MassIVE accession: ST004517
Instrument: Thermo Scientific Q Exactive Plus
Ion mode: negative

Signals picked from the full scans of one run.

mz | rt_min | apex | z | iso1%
227.067 | 1.27 | 2.8e5 | - | -
333.166 | 1.27 | 2.7e5 | - | -
319.114 | 1.27 | 2.7e5 | - | -
275.125 | 1.27 | 2.7e5 | - | -
278.124 | 1.27 | 2.7e5 | - | -
173.057 | 1.27 | 2.6e5 | - | -
347.109 | 1.27 | 2.6e5 | - | -
456.172 | 1.27 | 2.6e5 | - | -
185.046 | 1.27 | 2.6e5 | - | -
248.077 | 1.27 | 2.6e5 | - | -
311.099 | 1.27 | 2.5e5 | - | -
247.094 | 1.27 | 2.5e5 | - | -
426.125 | 1.27 | 2.5e5 | - | -
195.033 | 1.27 | 2.5e5 | - | -
253.039 | 1.27 | 2.4e5 | - | -
354.140 | 1.27 | 2.4e5 | - | -
265.057 | 1.27 | 2.4e5 | - | -
308.099 | 1.27 | 2.4e5 | - | -
273.109 | 1.27 | 2.3e5 | - | -
289.068 | 1.27 | 2.3e5 | - | -
150.042 | 1.27 | 2.3e5 | - | -
236.060 | 1.27 | 2.3e5 | - | -
176.056 | 1.27 | 2.2e5 | - | -
377.120 | 1.27 | 2.2e5 | - | -
236.078 | 1.27 | 2.2e5 | - | -
318.130 | 1.27 | 2.2e5 | - | -
188.066 | 1.27 | 2.2e5 | - | -
369.104 | 1.27 | 2.2e5 | - | -
306.083 | 1.27 | 2.2e5 | - | -
116.035 | 1.27 | 2.2e5 | - | -
204.034 | 1.27 | 2.2e5 | - | -
295.067 | 1.27 | 2.2e5 | - | -
329.110 | 1.27 | 2.2e5 | - | -
190.018 | 1.27 | 2.1e5 | - | -
262.039 | 1.27 | 2.1e5 | - | -
164.058 | 1.27 | 2.1e5 | - | -
341.109 | 1.27 | 2.1e5 | - | -
157.013 | 1.27 | 2.1e5 | - | -
220.083 | 1.27 | 2.1e5 | - | -
206.049 | 1.27 | 2.1e5 | - | -
513.194 | 1.27 | 2.1e5 | - | -
181.018 | 1.27 | 2.1e5 | - | -
217.119 | 1.27 | 2.0e5 | - | -
262.093 | 1.27 | 2.0e5 | - | -
285.084 | 1.27 | 2.0e5 | - | -
415.146 | 1.27 | 2.0e5 | - | -
274.105 | 1.27 | 2.0e5 | - | -
651.234 | 1.27 | 1.9e5 | - | -
249.061 | 1.27 | 1.9e5 | - | -
216.099 | 1.27 | 1.9e5 | - | -
232.083 | 1.27 | 1.9e5 | - | -
248.023 | 1.27 | 1.8e5 | - | -
337.114 | 1.27 | 1.8e5 | - | -
384.097 | 1.27 | 1.8e5 | - | -
355.088 | 1.27 | 1.7e5 | - | -
495.183 | 1.27 | 1.7e5 | - | -
303.120 | 1.27 | 1.7e5 | - | -
242.114 | 1.27 | 1.7e5 | - | -
272.089 | 1.27 | 1.7e5 | - | -
401.131 | 1.27 | 1.7e5 | - | -
198.041 | 1.27 | 1.7e5 | - | -
304.115 | 1.27 | 1.7e5 | - | -
232.046 | 1.27 | 1.6e5 | - | -
444.137 | 1.27 | 1.6e5 | - | -
371.120 | 1.27 | 1.6e5 | - | -
209.013 | 1.27 | 1.6e5 | - | -
224.023 | 1.27 | 1.6e5 | - | -
352.125 | 1.27 | 1.6e5 | - | -
216.088 | 1.27 | 1.6e5 | - | -
256.094 | 1.27 | 1.5e5 | - | -
298.104 | 1.27 | 1.5e5 | - | -
336.094 | 1.27 | 1.5e5 | - | -
327.129 | 1.27 | 1.4e5 | - | -
145.051 | 1.27 | 1.4e5 | - | -
312.095 | 1.27 | 1.4e5 | - | -
143.035 | 1.27 | 1.4e5 | - | -
349.125 | 1.27 | 1.4e5 | - | -
152.035 | 1.27 | 1.4e5 | - | -
286.105 | 1.27 | 1.4e5 | - | -
330.942 | 1.27 | 1.3e5 | - | -
239.076 | 1.27 | 1.3e5 | - | -
131.046 | 1.27 | 1.3e5 | - | -
575.182 | 1.27 | 1.3e5 | - | -
515.124 | 1.27 | 1.3e5 | - | -
279.072 | 1.27 | 1.3e5 | - | -
355.125 | 1.27 | 1.3e5 | - | -
418.146 | 1.27 | 1.3e5 | - | -
283.103 | 1.27 | 1.3e5 | - | -
607.208 | 1.27 | 1.3e5 | - | -
250.076 | 1.27 | 1.2e5 | - | -
387.115 | 1.27 | 1.2e5 | - | -
364.125 | 1.27 | 1.2e5 | - | -
262.057 | 1.27 | 1.2e5 | - | -
330.094 | 1.27 | 1.2e5 | - | -
244.094 | 1.27 | 1.1e5 | - | -
116.054 | 1.27 | 1.1e5 | - | -
233.067 | 1.27 | 1.1e5 | - | -
259.057 | 1.27 | 1.1e5 | - | -
263.077 | 1.27 | 1.0e5 | - | -
284.125 | 1.27 | 9.8e4 | - | -
501.145 | 1.27 | 9.8e4 | - | -
286.068 | 1.27 | 9.4e4 | - | -
215.104 | 1.29 | 1.1e6 | 1 | 11
243.099 | 1.29 | 1.0e6 | 1 | 13
317.172 | 1.29 | 4.8e5 | 1 | 17
231.968 | 1.29 | 4.1e5 | - | -
243.968 | 1.29 | 2.6e5 | - | -
239.060 | 1.29 | 1.8e5 | - | -
440.141 | 1.29 | 1.6e5 | - | -
289.140 | 1.29 | 1.2e5 | - | -
359.124 | 1.29 | 1.1e5 | - | -
349.162 | 1.29 | 9.8e4 | - | -
323.007 | 1.29 | 9.4e4 | - | -
300.120 | 1.29 | 9.4e4 | - | -
217.012 | 1.30 | 4.1e5 | - | -
269.088 | 1.30 | 3.2e5 | - | -
182.046 | 1.30 | 1.5e5 | - | -
313.005 | 1.30 | 1.2e5 | - | -
268.978 | 1.30 | 1.2e5 | - | -
314.073 | 1.30 | 1.0e5 | - | -
201.038 | 1.31 | 4.0e5 | - | -
170.046 | 1.31 | 3.7e5 | - | -
180.030 | 1.31 | 2.3e5 | - | -
232.976 | 1.31 | 2.0e5 | - | -
222.044 | 1.31 | 1.7e5 | - | -
246.110 | 1.31 | 1.3e5 | - | -
391.136 | 1.31 | 1.2e5 | - | -
102.056 | 1.31 | 1.1e5 | - | -
245.078 | 1.33 | 6.1e5 | 1 | 11
144.067 | 1.33 | 5.3e5 | - | -
201.125 | 1.33 | 1.6e5 | - | -
188.949 | 1.33 | 1.4e5 | - | -
154.051 | 1.33 | 1.3e5 | - | -
222.992 | 1.33 | 1.2e5 | - | -
403.147 | 1.33 | 1.1e5 | - | -
171.041 | 1.33 | 1.1e5 | - | -
205.035 | 1.34 | 9.4e5 | 1 | 8
121.029 | 1.34 | 4.7e5 | - | -
258.182 | 1.34 | 1.5e5 | - | -
404.046 | 1.34 | 9.6e4 | - | -
399.096 | 1.35 | 3.5e5 | - | -
383.122 | 1.35 | 2.4e5 | - | -
144.030 | 1.35 | 1.6e5 | - | -
226.072 | 1.35 | 1.4e5 | - | -
308.054 | 1.35 | 1.1e5 | - | -
179.021 | 1.35 | 1.1e5 | - | -
250.058 | 1.36 | 1.0e6 | 1 | 9
213.088 | 1.36 | 1.0e6 | 1 | 10
225.088 | 1.36 | 7.7e5 | 1 | 11
203.104 | 1.36 | 5.7e5 | - | -
231.135 | 1.36 | 5.1e5 | - | -
408.214 | 1.36 | 2.8e5 | - | -
285.073 | 1.36 | 2.4e5 | - | -
123.045 | 1.36 | 2.3e5 | - | -
230.067 | 1.36 | 2.2e5 | - | -
325.114 | 1.36 | 2.2e5 | - | -
183.030 | 1.36 | 2.2e5 | - | -
389.120 | 1.36 | 2.1e5 | - | -
163.040 | 1.36 | 1.2e5 | - | -
264.028 | 1.36 | 1.0e5 | - | -
244.083 | 1.36 | 9.4e4 | - | -
319.140 | 1.38 | 7.1e5 | 1 | 15
257.078 | 1.38 | 4.1e5 | - | -
195.043 | 1.38 | 1.9e5 | - | -
113.061 | 1.38 | 1.5e5 | - | -
270.110 | 1.38 | 1.5e5 | - | -
95.050 | 1.38 | 1.5e5 | - | -
248.054 | 1.38 | 1.0e5 | - | -
222.062 | 1.38 | 1.0e5 | - | -
243.028 | 1.38 | 1.0e5 | - | -
159.279 | 1.38 | 9.8e4 | - | -
174.077 | 1.39 | 1.1e6 | 1 | 8
121.029 | 1.39 | 9.1e5 | 1 | 7
99.009 | 1.39 | 6.3e5 | - | -
164.072 | 1.39 | 4.7e5 | 1 | 14
223.028 | 1.39 | 3.8e5 | - | -
495.182 | 1.39 | 3.3e5 | 1 | 18
308.081 | 1.39 | 2.3e5 | - | -
141.056 | 1.39 | 2.1e5 | - | -
304.151 | 1.39 | 1.7e5 | - | -
115.076 | 1.39 | 1.5e5 | - | -
227.054 | 1.39 | 1.3e5 | - | -
304.997 | 1.39 | 9.8e4 | - | -
324.145 | 1.39 | 9.5e4 | - | -
238.072 | 1.40 | 3.5e5 | 1 | 16
117.014 | 1.40 | 2.4e5 | - | -
384.115 | 1.40 | 2.3e5 | - | -
331.162 | 1.40 | 1.3e5 | - | -
254.078 | 1.40 | 1.2e5 | - | -
203.056 | 1.40 | 1.1e5 | - | -
321.119 | 1.42 | 3.5e5 | 1 | 13
230.115 | 1.42 | 3.2e5 | 1 | 12
219.077 | 1.42 | 2.8e5 | - | -
117.015 | 1.42 | 2.4e5 | - | -
219.051 | 1.42 | 2.0e5 | - | -
261.109 | 1.42 | 1.2e5 | - | -
367.124 | 1.42 | 1.1e5 | - | -
316.115 | 1.42 | 1.0e5 | - | -
439.144 | 1.42 | 9.9e4 | - | -
179.002 | 1.44 | 6.2e5 | 1 | 6
260.023 | 1.44 | 6.0e5 | 1 | 11
187.109 | 1.44 | 5.6e5 | 1 | 10
414.127 | 1.44 | 5.1e5 | 1 | 13
244.130 | 1.44 | 3.5e5 | 1 | 13
241.083 | 1.44 | 1.2e5 | - | -
346.162 | 1.44 | 1.0e5 | - | -
157.014 | 1.45 | 1.1e6 | 1 | 6
117.015 | 1.45 | 5.3e5 | - | -
532.153 | 1.45 | 2.0e5 | 1 | 20
117.154 | 1.45 | 9.5e4 | - | -
187.025 | 1.47 | 4.3e5 | 1 | 10
410.130 | 1.47 | 3.5e5 | 1 | 20
440.141 | 1.47 | 3.1e5 | - | -
355.099 | 1.47 | 3.0e5 | 1 | 13
216.944 | 1.47 | 2.0e5 | - | -
302.033 | 1.47 | 1.8e5 | - | -
585.215 | 1.47 | 1.2e5 | - | -
224.952 | 1.47 | 1.0e5 | - | -
287.039 | 1.47 | 9.8e4 | - | -
142.051 | 1.48 | 7.2e5 | 1 | 7
257.028 | 1.48 | 6.4e5 | 1 | 10
273.002 | 1.48 | 3.7e5 | 1 | 13
288.965 | 1.48 | 3.2e5 | - | -
287.957 | 1.48 | 3.2e5 | - | -
232.083 | 1.48 | 1.9e5 | - | -
274.141 | 1.48 | 1.6e5 | - | -
282.084 | 1.48 | 1.5e5 | - | -
235.046 | 1.48 | 1.3e5 | - | -
400.111 | 1.48 | 1.3e5 | - | -
432.120 | 1.48 | 1.1e5 | - | -
345.094 | 1.49 | 4.9e5 | 1 | 16
310.041 | 1.49 | 2.6e5 | - | -
381.134 | 1.49 | 1.4e5 | 1 | 24
246.062 | 1.49 | 1.1e5 | - | -
273.073 | 1.50 | 1.1e6 | 1 | 10
227.067 | 1.50 | 8.0e5 | 1 | 12
290.063 | 1.50 | 4.2e5 | 1 | 11
189.088 | 1.50 | 2.5e5 | - | -
550.225 | 1.50 | 2.1e5 | 1 | 24
340.067 | 1.50 | 1.6e5 | 1 | 17
100.040 | 1.50 | 1.5e5 | - | -
88.004 | 1.50 | 1.1e5 | - | -
375.104 | 1.50 | 1.0e5 | - | -
317.099 | 1.50 | 3.4e5 | 1 | 14
267.074 | 1.50 | 2.5e5 | 1 | 11
478.204 | 1.50 | 1.5e5 | 1 | 28
162.020 | 1.50 | 1.2e5 | - | -
200.057 | 1.51 | 3.0e5 | 1 | 9
332.146 | 1.51 | 2.6e5 | 1 | 14
185.010 | 1.51 | 2.0e5 | - | -
495.195 | 1.51 | 1.5e5 | 1 | 24
217.119 | 1.53 | 1.7e5 | - | -
237.008 | 1.54 | 1.4e5 | - | -
190.072 | 1.54 | 7.3e5 | 1 | 8
157.051 | 1.56 | 7.8e5 | - | -
188.093 | 1.56 | 1.0e5 | - | -
298.039 | 1.57 | 1.4e5 | 1 | 15
259.094 | 1.57 | 1.0e5 | - | -
147.066 | 1.59 | 4.5e5 | 1 | 7
215.140 | 1.60 | 2.0e5 | 1 | 11
207.088 | 1.60 | 1.1e5 | - | -
173.009 | 1.60 | 1.0e5 | - | -
276.018 | 1.62 | 3.9e5 | 1 | 10
144.067 | 1.62 | 2.9e5 | 1 | 7
204.124 | 1.62 | 2.5e5 | 1 | 11
361.107 | 1.62 | 2.4e5 | 1 | 14
284.026 | 1.62 | 2.1e5 | 1 | 11
355.136 | 1.62 | 1.6e5 | 1 | 13
258.044 | 1.62 | 1.2e5 | 1 | 11
313.130 | 1.62 | 1.2e5 | 1 | 23
202.036 | 1.62 | 1.1e5 | - | -
369.115 | 1.62 | 1.1e5 | - | -
406.105 | 1.62 | 1.1e5 | 1 | 19
292.141 | 1.63 | 6.6e5 | 1 | 13
259.130 | 1.63 | 5.3e5 | 1 | 11
218.104 | 1.63 | 3.5e5 | - | -
216.088 | 1.63 | 3.1e5 | 1 | 12
153.033 | 1.63 | 2.5e5 | - | -
205.065 | 1.63 | 2.1e5 | 1 | 9
281.099 | 1.63 | 1.4e5 | - | -
214.072 | 1.64 | 1.5e5 | - | -
217.029 | 1.64 | 1.4e5 | - | -
266.090 | 1.66 | 8.0e5 | 1 | 11
215.104 | 1.66 | 2.5e5 | 1 | 10
230.013 | 1.66 | 2.3e5 | - | -
235.073 | 1.68 | 1.4e5 | 1 | 16
302.136 | 1.69 | 1.4e5 | 1 | 13
274.149 | 1.71 | 1.2e5 | 1 | 10
194.049 | 1.72 | 4.8e5 | - | -
186.077 | 1.72 | 1.5e5 | 1 | 10
273.146 | 1.73 | 9.2e5 | - | -
230.115 | 1.73 | 1.2e5 | 1 | 12
138.056 | 1.73 | 9.8e4 | - | -
201.125 | 1.74 | 1.1e5 | 1 | 9
243.049 | 1.74 | 9.6e4 | - | -
94.030 | 1.75 | 1.4e5 | - | -
138.020 | 1.75 | 4.7e5 | 1 | 6
188.093 | 1.78 | 1.7e5 | 1 | 9
170.046 | 1.78 | 1.2e5 | - | -
145.051 | 1.79 | 1.9e5 | 1 | 8
274.141 | 1.81 | 1.1e5 | 1 | 13
184.062 | 1.82 | 2.1e5 | 1 | 10
219.078 | 1.82 | 9.7e4 | 1 | 12
163.061 | 1.83 | 5.4e5 | - | -
167.035 | 1.86 | 1.9e5 | - | -
277.087 | 1.86 | 1.0e5 | 1 | 11
160.062 | 1.88 | 1.3e5 | 1 | 7
495.171 | 1.90 | 2.1e5 | 1 | 21
183.030 | 1.90 | 2.0e5 | 1 | 10
478.181 | 1.90 | 1.8e5 | 1 | 19
204.088 | 1.90 | 1.0e5 | 1 | 13
181.037 | 1.93 | 6.2e5 | 1 | 6
267.074 | 1.93 | 5.3e5 | 1 | 10
160.008 | 1.93 | 1.1e5 | - | -
171.067 | 1.95 | 1.8e5 | 1 | 8
315.145 | 1.96 | 2.3e5 | - | -
88.988 | 1.98 | 8.3e5 | - | -
211.073 | 1.99 | 6.3e5 | 1 | 10
129.020 | 1.99 | 1.2e5 | - | -
222.064 | 2.01 | 2.0e5 | - | -
205.036 | 2.02 | 1.3e5 | 1 | 8
206.046 | 2.06 | 1.8e5 | - | -
243.051 | 2.06 | 1.2e5 | 1 | 13
202.072 | 2.07 | 6.8e5 | 1 | 9
284.126 | 2.10 | 1.1e5 | 1 | 19
147.067 | 2.11 | 6.3e5 | - | -
237.088 | 2.12 | 1.4e5 | 1 | 14
214.880 | 2.12 | 1.3e5 | - | -
665.252 | 2.15 | 1.1e5 | 1 | 27
346.079 | 2.18 | 1.3e5 | 1 | 17
173.082 | 2.19 | 1.0e6 | 1 | 8
179.039 | 2.19 | 2.1e5 | 1 | 7
302.136 | 2.19 | 1.5e5 | 1 | 15
332.147 | 2.19 | 1.1e5 | 1 | 16
117.056 | 2.23 | 7.8e5 | 1 | 5
87.045 | 2.23 | 1.6e5 | - | -
205.036 | 2.23 | 1.2e5 | - | -
112.986 | 2.23 | 5.4e5 | - | -
165.042 | 2.23 | 5.4e5 | - | -
188.093 | 2.23 | 2.8e5 | 1 | 9
135.045 | 2.25 | 3.9e5 | 1 | 8
241.899 | 2.27 | 9.5e4 | - | -
415.111 | 2.32 | 3.5e5 | 1 | 17
215.140 | 2.32 | 2.6e5 | 1 | 11
328.087 | 2.32 | 1.0e5 | 1 | 16
143.072 | 2.33 | 1.9e5 | 1 | 7
165.042 | 2.34 | 9.0e5 | - | -
164.072 | 2.34 | 4.1e5 | - | -
217.120 | 2.34 | 1.1e5 | 1 | 10
245.115 | 2.37 | 3.0e5 | 1 | 12
115.040 | 2.47 | 5.8e5 | 1 | 5
213.125 | 2.47 | 3.2e5 | - | -
208.062 | 2.48 | 5.0e5 | 1 | 11
138.020 | 2.48 | 3.2e5 | 1 | 6
144.067 | 2.50 | 1.3e5 | 1 | 7
139.040 | 2.51 | 1.1e5 | 1 | 8
302.136 | 2.51 | 1.0e5 | 1 | 15
246.026 | 2.51 | 9.3e4 | 1 | 9
161.046 | 2.55 | 5.8e5 | - | -
161.046 | 2.60 | 8.1e5 | - | -
277.060 | 2.63 | 1.7e5 | 1 | 12
331.115 | 2.63 | 1.2e5 | 1 | 17
173.082 | 2.65 | 7.8e5 | 1 | 8
406.163 | 2.65 | 1.8e5 | - | -
308.995 | 2.69 | 1.1e5 | - | -
310.003 | 2.70 | 3.0e5 | 1 | 14
318.010 | 2.70 | 1.8e5 | 1 | 15
161.046 | 2.70 | 8.7e5 | - | -
232.060 | 2.70 | 3.0e5 | 1 | 11
147.045 | 2.70 | 2.7e5 | 1 | 10
429.076 | 2.70 | 2.3e5 | 1 | 24
218.013 | 2.70 | 1.2e5 | 1 | 8
146.966 | 2.71 | 3.5e5 | - | -
315.146 | 2.74 | 1.2e5 | - | -
217.120 | 2.77 | 2.5e5 | 1 | 10
145.051 | 2.78 | 1.2e5 | 1 | 8
326.125 | 2.80 | 1.8e5 | 1 | 18
253.131 | 2.88 | 1.7e5 | 1 | 13
298.040 | 2.91 | 1.1e5 | 1 | 14
198.937 | 2.91 | 4.9e5 | - | -
244.131 | 2.95 | 2.8e5 | 1 | 11
258.147 | 2.96 | 1.8e5 | 1 | 12
158.083 | 2.99 | 3.6e5 | - | -
202.073 | 2.99 | 2.1e5 | 1 | 9
201.125 | 3.01 | 4.0e5 | 1 | 10
346.163 | 3.03 | 1.0e5 | - | -
303.103 | 3.04 | 1.0e5 | - | -
88.988 | 3.04 | 6.3e5 | - | -
158.083 | 3.04 | 4.6e5 | 1 | 7
161.082 | 3.06 | 9.9e4 | 1 | 12
203.083 | 3.07 | 1.8e5 | - | -
87.045 | 3.09 | 1.1e5 | - | -
173.046 | 3.12 | 1.2e5 | 1 | 8
309.110 | 3.17 | 1.3e5 | 1 | 15
153.020 | 3.18 | 1.3e5 | - | -
231.136 | 3.20 | 1.3e5 | 1 | 12
217.120 | 3.22 | 1.2e5 | 1 | 12
88.988 | 3.28 | 6.3e5 | - | -
232.083 | 3.28 | 1.3e5 | 1 | 10
316.152 | 3.28 | 1.3e5 | 1 | 14
